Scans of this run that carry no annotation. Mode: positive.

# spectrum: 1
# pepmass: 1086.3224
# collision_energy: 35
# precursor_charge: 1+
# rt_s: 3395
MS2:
325.045 = 46
325.963 = 52
327.044 = 278
328.004 = 51
341.042 = 471
342.208 = 178
345.153 = 43
355.145 = 999
356.063 = 458
370.814 = 603
372.071 = 118
429.124 = 359
430.221 = 169
445.211 = 392
446.025 = 151
503.132 = 217
504.061 = 249
519.433 = 112
561.487 = 51
577.098 = 68
590.341 = 63
603.618 = 61
803.321 = 108
956.813 = 98
998.123 = 66
1035.251 = 74
1037.661 = 622
1043.861 = 50
//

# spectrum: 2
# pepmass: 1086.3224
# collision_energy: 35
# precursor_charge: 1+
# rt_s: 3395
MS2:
325.143 = 321
326.983 = 154
341.091 = 155
355.129 = 955
371.043 = 714
400.798 = 128
428.887 = 770
433.497 = 159
444.881 = 530
453.283 = 112
502.883 = 498
519.043 = 150
741.138 = 454
790.687 = 145
798.239 = 134
855.723 = 102
876.420 = 150
894.693 = 96
968.445 = 95
997.903 = 181
999.124 = 151
1000.738 = 99
1028.044 = 240
1032.162 = 127
1036.170 = 999
1036.796 = 700
1067.745 = 165
1068.903 = 128
//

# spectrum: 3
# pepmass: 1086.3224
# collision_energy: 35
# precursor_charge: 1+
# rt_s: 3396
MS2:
324.980 = 619
325.957 = 539
326.672 = 320
341.035 = 472
342.205 = 180
355.048 = 622
356.240 = 786
357.118 = 419
370.732 = 684
371.874 = 376
428.773 = 564
429.731 = 842
430.820 = 606
444.896 = 999
446.185 = 320
463.933 = 176
504.072 = 350
666.577 = 135
686.366 = 259
743.718 = 185
759.662 = 210
874.459 = 198
957.676 = 250
1021.650 = 368
1035.068 = 240
1037.322 = 182
1038.472 = 286
1039.102 = 225
//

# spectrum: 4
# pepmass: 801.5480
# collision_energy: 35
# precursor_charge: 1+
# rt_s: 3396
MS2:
497.291 = 396
545.251 = 999
//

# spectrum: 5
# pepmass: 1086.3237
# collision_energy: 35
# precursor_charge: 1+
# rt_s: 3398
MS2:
325.119 = 402
341.064 = 504
354.971 = 999
355.982 = 187
359.246 = 85
370.927 = 379
429.076 = 429
430.003 = 158
444.991 = 209
446.026 = 95
503.009 = 312
506.577 = 92
520.036 = 111
577.216 = 149
606.662 = 91
666.589 = 82
753.445 = 132
754.561 = 176
757.408 = 83
767.839 = 94
999.378 = 102
1019.216 = 94
1035.810 = 467
1036.777 = 197
1037.553 = 328
1058.663 = 134
1059.742 = 168
1068.341 = 76
//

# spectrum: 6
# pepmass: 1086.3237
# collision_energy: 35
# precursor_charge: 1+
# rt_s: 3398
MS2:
325.147 = 345
327.149 = 72
341.001 = 775
355.070 = 999
371.125 = 680
414.819 = 65
428.983 = 681
445.314 = 167
502.311 = 395
503.297 = 376
562.894 = 199
605.619 = 178
723.512 = 213
730.793 = 96
759.510 = 125
859.638 = 130
874.779 = 77
879.476 = 105
955.853 = 84
997.896 = 189
1018.496 = 134
1027.905 = 139
1028.624 = 137
1036.611 = 952
1053.192 = 93
1067.902 = 286
1068.653 = 162
//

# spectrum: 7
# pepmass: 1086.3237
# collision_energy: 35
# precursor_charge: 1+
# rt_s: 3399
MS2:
325.016 = 200
341.187 = 408
342.322 = 729
343.160 = 354
343.947 = 112
353.910 = 230
355.184 = 750
356.117 = 585
371.245 = 129
428.917 = 999
429.760 = 213
445.172 = 294
445.858 = 200
446.680 = 218
502.601 = 531
503.542 = 386
504.974 = 311
576.478 = 177
716.538 = 220
815.879 = 133
844.648 = 203
859.702 = 138
891.474 = 167
983.969 = 384
1021.500 = 327
1027.734 = 181
1038.167 = 217
1043.848 = 115
//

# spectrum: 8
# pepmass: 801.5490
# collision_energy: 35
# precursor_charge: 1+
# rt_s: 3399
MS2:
497.342 = 384
545.249 = 999
//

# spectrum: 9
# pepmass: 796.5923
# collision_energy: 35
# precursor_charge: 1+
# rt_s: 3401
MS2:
269.182 = 75
287.162 = 220
313.266 = 918
314.200 = 51
361.281 = 153
493.409 = 268
494.303 = 44
545.261 = 394
546.428 = 103
599.400 = 142
615.390 = 194
616.638 = 312
617.321 = 999
759.199 = 60
760.507 = 50
761.338 = 163
777.471 = 47
//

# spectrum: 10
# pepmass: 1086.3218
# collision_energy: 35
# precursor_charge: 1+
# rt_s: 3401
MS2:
325.202 = 121
326.963 = 264
341.148 = 973
355.006 = 979
371.019 = 741
414.877 = 101
428.980 = 999
444.904 = 325
502.600 = 364
518.953 = 71
563.576 = 128
647.197 = 192
686.042 = 298
713.765 = 87
741.594 = 84
759.120 = 77
786.819 = 91
825.917 = 71
830.385 = 137
859.327 = 229
876.290 = 134
953.852 = 266
1017.428 = 136
1035.382 = 83
1036.334 = 396
1037.025 = 140
1065.431 = 142
1067.629 = 180
//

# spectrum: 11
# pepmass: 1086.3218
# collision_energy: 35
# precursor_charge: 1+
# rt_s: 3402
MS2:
325.004 = 394
327.179 = 246
341.093 = 543
342.194 = 153
355.068 = 999
356.162 = 145
358.685 = 182
368.766 = 136
370.888 = 918
392.236 = 119
428.975 = 556
429.864 = 292
444.869 = 473
445.997 = 197
502.909 = 398
611.441 = 117
637.673 = 172
729.809 = 99
745.686 = 103
751.714 = 102
814.738 = 107
983.212 = 353
1027.543 = 200
1036.681 = 132
1037.453 = 665
1043.770 = 102
1058.045 = 124
1068.536 = 116
//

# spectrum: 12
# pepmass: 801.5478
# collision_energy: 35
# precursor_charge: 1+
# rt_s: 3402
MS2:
497.264 = 389
545.313 = 999
//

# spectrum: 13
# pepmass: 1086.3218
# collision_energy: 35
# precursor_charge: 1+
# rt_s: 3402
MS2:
324.955 = 121
328.290 = 178
341.372 = 241
343.061 = 133
354.988 = 834
356.055 = 234
357.283 = 201
371.927 = 174
417.242 = 298
429.020 = 859
430.103 = 445
430.798 = 291
445.135 = 323
447.086 = 217
504.821 = 193
579.010 = 143
671.712 = 298
688.926 = 118
729.280 = 109
805.600 = 263
817.875 = 319
971.636 = 205
988.137 = 289
1021.276 = 228
1037.790 = 367
1038.803 = 999
1067.786 = 208
1070.251 = 140
//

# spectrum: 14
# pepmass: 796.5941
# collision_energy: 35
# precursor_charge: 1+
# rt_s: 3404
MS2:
285.230 = 58
313.317 = 945
314.289 = 54
361.310 = 113
493.255 = 208
494.305 = 52
545.344 = 363
546.442 = 88
598.594 = 58
599.514 = 253
615.213 = 165
616.516 = 261
617.356 = 999
743.096 = 49
747.212 = 44
761.244 = 129
779.157 = 89
//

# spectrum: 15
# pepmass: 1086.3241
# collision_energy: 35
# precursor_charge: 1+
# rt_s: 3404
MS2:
325.135 = 423
327.166 = 145
340.832 = 206
344.274 = 77
355.026 = 419
370.795 = 930
385.241 = 191
414.991 = 200
429.147 = 999
445.285 = 379
485.958 = 164
502.393 = 449
507.565 = 136
645.747 = 178
715.613 = 80
755.961 = 98
775.235 = 158
787.319 = 53
816.096 = 138
817.861 = 40
836.422 = 81
899.181 = 84
900.478 = 41
1025.643 = 139
1035.880 = 338
1036.669 = 147
//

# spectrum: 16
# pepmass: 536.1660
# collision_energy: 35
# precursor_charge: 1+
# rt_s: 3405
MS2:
281.120 = 985
502.829 = 706
518.245 = 253
518.887 = 999
//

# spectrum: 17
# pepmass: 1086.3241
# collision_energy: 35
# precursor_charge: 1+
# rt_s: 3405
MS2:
324.896 = 244
341.108 = 418
342.100 = 443
355.059 = 870
356.175 = 319
357.149 = 261
360.267 = 314
371.740 = 611
429.071 = 767
431.281 = 195
446.235 = 205
503.051 = 255
503.881 = 409
580.505 = 140
684.554 = 284
715.486 = 258
744.007 = 254
808.658 = 211
813.746 = 195
825.359 = 251
827.189 = 169
844.526 = 207
955.518 = 175
1014.881 = 139
1022.348 = 310
1037.744 = 883
1038.524 = 999
1041.928 = 342
//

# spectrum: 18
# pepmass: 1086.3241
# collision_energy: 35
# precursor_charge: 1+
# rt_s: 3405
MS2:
325.185 = 734
340.820 = 257
342.084 = 203
355.236 = 702
356.138 = 405
370.780 = 261
372.010 = 203
428.938 = 999
430.012 = 922
444.672 = 499
445.505 = 83
446.188 = 194
503.321 = 160
504.164 = 294
575.460 = 79
722.239 = 126
755.349 = 66
766.662 = 175
775.715 = 79
850.596 = 133
928.919 = 94
986.136 = 155
1026.607 = 72
1036.749 = 846
1037.445 = 577
1068.182 = 118
1069.813 = 175
1072.114 = 185
//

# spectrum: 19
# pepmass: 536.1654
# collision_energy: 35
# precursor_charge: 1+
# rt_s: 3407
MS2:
281.034 = 717
282.148 = 213
298.759 = 57
502.839 = 447
503.953 = 190
518.826 = 999
519.819 = 280
//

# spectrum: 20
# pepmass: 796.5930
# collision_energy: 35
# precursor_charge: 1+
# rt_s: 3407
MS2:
243.244 = 92
254.310 = 100
313.347 = 169
338.891 = 87
432.197 = 148
438.492 = 77
441.062 = 75
447.326 = 122
485.285 = 119
490.693 = 103
493.269 = 515
520.633 = 161
545.373 = 999
585.474 = 235
593.298 = 127
603.272 = 79
615.719 = 96
634.728 = 95
656.416 = 72
681.230 = 243
683.307 = 77
729.631 = 92
735.218 = 94
736.471 = 79
761.747 = 168
762.713 = 72
778.023 = 326
778.717 = 198
//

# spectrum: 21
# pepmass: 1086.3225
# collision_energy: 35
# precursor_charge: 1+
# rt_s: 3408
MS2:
325.081 = 203
327.033 = 114
341.101 = 544
354.903 = 777
371.047 = 498
428.965 = 282
444.771 = 100
487.145 = 273
492.384 = 92
502.924 = 482
518.794 = 210
575.449 = 117
611.360 = 104
647.098 = 165
648.426 = 186
650.418 = 168
717.435 = 178
729.549 = 104
769.044 = 361
869.605 = 100
875.152 = 213
876.453 = 191
909.867 = 153
929.411 = 204
941.713 = 109
1025.761 = 157
1036.592 = 999
1067.753 = 179
//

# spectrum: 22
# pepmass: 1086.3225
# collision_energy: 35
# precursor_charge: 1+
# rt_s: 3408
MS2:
327.128 = 329
343.029 = 351
355.075 = 753
357.292 = 358
370.962 = 564
395.770 = 225
429.078 = 714
430.102 = 237
430.770 = 294
444.972 = 369
503.164 = 361
503.929 = 260
600.280 = 374
733.635 = 361
748.693 = 299
767.406 = 223
863.174 = 222
901.472 = 307
981.934 = 261
986.645 = 215
1002.371 = 447
1022.006 = 313
1027.807 = 424
1030.202 = 292
1037.516 = 659
1039.008 = 793
1059.382 = 331
1069.540 = 999
//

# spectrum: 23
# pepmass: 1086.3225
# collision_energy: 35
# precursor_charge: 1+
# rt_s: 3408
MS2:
324.846 = 151
325.911 = 133
341.139 = 98
355.860 = 180
370.989 = 158
429.010 = 331
430.037 = 238
444.948 = 112
465.340 = 290
561.571 = 170
633.166 = 247
649.374 = 147
668.141 = 110
713.437 = 278
724.704 = 129
779.708 = 281
875.406 = 200
926.140 = 137
931.600 = 146
951.536 = 222
958.516 = 233
972.895 = 140
1018.416 = 264
1026.761 = 408
1040.472 = 999
1041.467 = 488
1043.549 = 256
1069.779 = 107
//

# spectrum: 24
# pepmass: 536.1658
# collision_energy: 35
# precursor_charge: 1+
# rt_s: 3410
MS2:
281.063 = 999
282.070 = 246
369.141 = 50
493.912 = 61
494.952 = 157
502.837 = 579
503.916 = 279
511.364 = 289
512.260 = 130
513.070 = 134
513.863 = 120
514.782 = 81
515.593 = 63
516.502 = 56
518.232 = 413
518.930 = 959
519.863 = 440
520.998 = 69
525.425 = 47
526.634 = 54
//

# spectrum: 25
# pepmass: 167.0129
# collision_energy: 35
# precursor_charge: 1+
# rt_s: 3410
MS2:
125.993 = 999
//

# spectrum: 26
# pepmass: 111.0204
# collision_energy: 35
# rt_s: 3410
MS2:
67.072 = 676
83.115 = 480
95.935 = 325
97.076 = 999
97.862 = 984
//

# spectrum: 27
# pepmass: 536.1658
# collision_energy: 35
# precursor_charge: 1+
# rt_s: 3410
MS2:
281.041 = 548
282.119 = 421
369.019 = 92
457.260 = 47
490.516 = 49
495.725 = 63
502.819 = 103
503.806 = 526
513.377 = 116
514.082 = 271
515.988 = 55
518.724 = 242
519.838 = 999
521.291 = 97
527.571 = 115
//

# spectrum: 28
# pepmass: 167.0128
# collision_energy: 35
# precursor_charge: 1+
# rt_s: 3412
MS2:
125.996 = 999
//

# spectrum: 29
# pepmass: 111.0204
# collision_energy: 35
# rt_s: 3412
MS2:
70.044 = 19
97.014 = 16
102.141 = 15
103.948 = 7
111.019 = 999
//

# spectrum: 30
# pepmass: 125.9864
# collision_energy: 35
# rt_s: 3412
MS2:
85.026 = 999
//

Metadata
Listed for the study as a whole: Physcomitrium patens, blank sample
Instrument: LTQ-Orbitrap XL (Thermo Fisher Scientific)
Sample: strain: Gransden; tissue: gametophore; treatment: 18O treatment
Data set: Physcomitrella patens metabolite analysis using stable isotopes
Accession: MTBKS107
